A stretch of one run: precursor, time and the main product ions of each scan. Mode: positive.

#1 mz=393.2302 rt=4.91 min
95.086:8 110.033:10 135.037:15 149.026:15 164.079:12 167.037:8 181.095:9 182.086:8 189.136:8 191.106:13 192.070:8 205.081:15 216.115:8 223.129:9 233.125:15 234.129:8 235.130:100 236.132:20 248.154:8 265.106:9 275.160:8 289.141:14 289.174:19 291.185:9 299.209:8 301.181:8 308.213:8 317.185:8 325.155:8 347.184:36 348.191:11 357.204:11 359.217:20 360.224:12 391.219:11 391.240:11

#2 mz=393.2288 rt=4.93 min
97.062:11 107.965:11 135.040:18 137.055:25 138.037:12 147.038:11 165.076:16 165.127:13 181.081:15 194.125:25 205.081:27 222.102:12 223.133:20 233.116:14 234.053:12 235.131:100 236.135:18 247.133:16 249.116:18 257.191:11 260.173:11 287.129:12 289.179:44 290.182:36 293.156:11 319.299:12 325.173:11 329.172:15 347.181:67 348.188:20 357.205:21 358.206:12 359.217:22 375.210:11 391.222:14 393.227:36

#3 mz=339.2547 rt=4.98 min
93.073:33 111.080:34 131.085:40 137.092:34 139.110:45 146.103:61 149.025:34 151.106:38 157.108:43 161.100:37 171.070:35 177.089:36 178.133:34 185.130:41 189.098:40 192.787:37 198.859:37 209.147:41 216.112:38 219.135:46 221.124:37 227.173:37 232.184:34 235.165:41 253.164:34 255.185:41 259.166:34 273.183:100 274.183:56 286.959:35 291.195:83 304.091:36 319.226:36 321.194:39 321.232:37 337.241:98

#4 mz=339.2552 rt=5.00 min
78.037:10 109.068:6 123.084:9 128.066:9 135.082:7 135.117:6 136.009:8 147.074:7 153.124:7 159.110:8 171.124:8 175.957:8 176.078:7 190.093:8 193.119:7 203.087:8 209.121:7 212.245:10 214.189:8 217.140:7 231.866:6 245.178:8 247.170:10 252.165:8 273.184:7 273.252:7 280.232:6 291.196:7 291.241:7 302.052:9 305.248:7 319.232:11 323.264:7 337.109:7 337.232:28 339.252:100

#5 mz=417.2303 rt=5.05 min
134.102:6 138.068:6 155.861:6 162.974:8 172.091:8 173.058:6 179.069:26 180.076:6 195.098:7 204.106:15 207.103:7 219.099:100 220.100:11 228.032:9 231.146:6 235.054:6 235.097:8 245.115:33 246.158:7 247.151:7 259.132:21 262.066:7 263.108:7 300.167:6 329.157:8 330.078:6 358.168:6 362.106:7 371.181:29 372.180:10 376.221:7 380.195:7 383.224:8 387.111:6 399.210:6 417.232:18

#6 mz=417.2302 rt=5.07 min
54.897:9 158.068:7 159.122:7 168.111:7 175.073:7 178.097:14 179.069:27 191.120:8 195.094:9 196.111:7 199.075:9 203.107:7 218.088:7 218.129:13 219.100:100 220.100:32 221.106:12 230.119:7 231.068:9 235.105:7 245.115:41 255.137:7 259.130:33 260.133:15 274.148:8 312.211:7 313.176:9 314.187:11 315.187:7 349.241:7 359.222:9 371.182:45 372.189:14 389.161:7 415.207:12 415.293:9

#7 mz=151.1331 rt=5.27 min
79.871:16 118.980:14 120.081:18 122.103:11 132.011:10 134.099:39 135.103:100 136.100:12 144.110:10 151.131:36

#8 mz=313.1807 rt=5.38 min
107.084:9 109.097:7 111.042:8 130.991:9 149.055:7 151.153:7 158.959:8 162.008:8 181.125:7 189.128:7 191.178:7 197.152:8 199.134:8 201.141:10 219.174:8 221.196:7 235.061:8 236.020:12 239.175:8 244.195:8 247.161:8 247.214:8 249.163:9 251.209:9 252.202:9 259.163:8 265.191:10 270.281:7 271.217:8 276.204:9 289.086:8 293.215:10 297.231:12 311.145:10 311.190:7 313.177:100

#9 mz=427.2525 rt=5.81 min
101.025:4 117.067:4 119.084:4 123.079:4 130.952:3 133.108:3 143.086:3 147.059:3 161.034:3 164.075:3 170.051:3 176.146:3 182.100:4 201.165:3 215.077:3 217.192:3 220.934:3 225.016:3 243.138:3 244.178:3 245.137:3 263.946:4 288.926:3 293.185:3 307.202:5 308.299:3 310.900:3 333.228:3 334.846:3 349.228:3 367.225:100 367.961:4 368.229:26 372.720:4 381.205:4 425.225:5

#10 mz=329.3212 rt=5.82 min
119.088:7 133.101:9 135.121:8 159.131:6 169.101:9 169.981:11 171.118:6 172.130:6 173.092:7 177.090:9 193.083:7 199.063:7 204.115:11 219.090:6 226.211:7 226.251:15 227.884:6 230.912:6 232.141:7 233.112:8 237.120:9 245.120:9 246.125:6 249.134:9 249.187:8 256.292:7 259.944:7 273.192:9 281.198:6 286.277:6 302.178:7 310.184:7 311.198:6 313.177:6 327.232:11 329.317:100

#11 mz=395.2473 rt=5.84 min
95.053:14 123.041:21 125.133:22 163.113:14 181.080:17 182.092:14 193.099:20 195.103:17 195.131:15 198.104:16 198.135:15 207.095:23 233.149:14 234.124:22 235.132:100 248.133:22 249.110:22 249.146:25 251.132:17 257.155:14 263.158:21 263.223:16 293.274:18 307.151:48 308.161:25 317.174:31 320.255:14 323.202:16 333.206:16 345.233:24 359.213:39 361.236:77 362.245:21 363.254:15 377.305:17 393.226:40

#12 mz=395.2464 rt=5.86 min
107.049:6 114.090:6 123.044:12 125.022:7 148.089:7 166.041:6 190.032:6 191.107:10 194.124:10 194.157:8 196.830:8 207.101:15 207.134:7 215.060:6 223.129:11 229.114:7 233.158:6 235.131:98 236.135:14 237.141:8 249.148:36 251.127:6 258.151:6 266.159:7 285.277:6 291.154:7 307.151:8 307.200:6 332.216:6 335.176:7 336.119:7 345.235:11 361.236:42 362.234:9 393.204:27 395.242:100

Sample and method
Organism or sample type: Cyanobacteria
MS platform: maXis
Preparation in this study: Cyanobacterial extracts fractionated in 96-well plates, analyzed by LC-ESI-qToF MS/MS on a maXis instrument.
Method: LC-ESI-qToF MS/MS, maXis
Dataset: Cyanobacteria
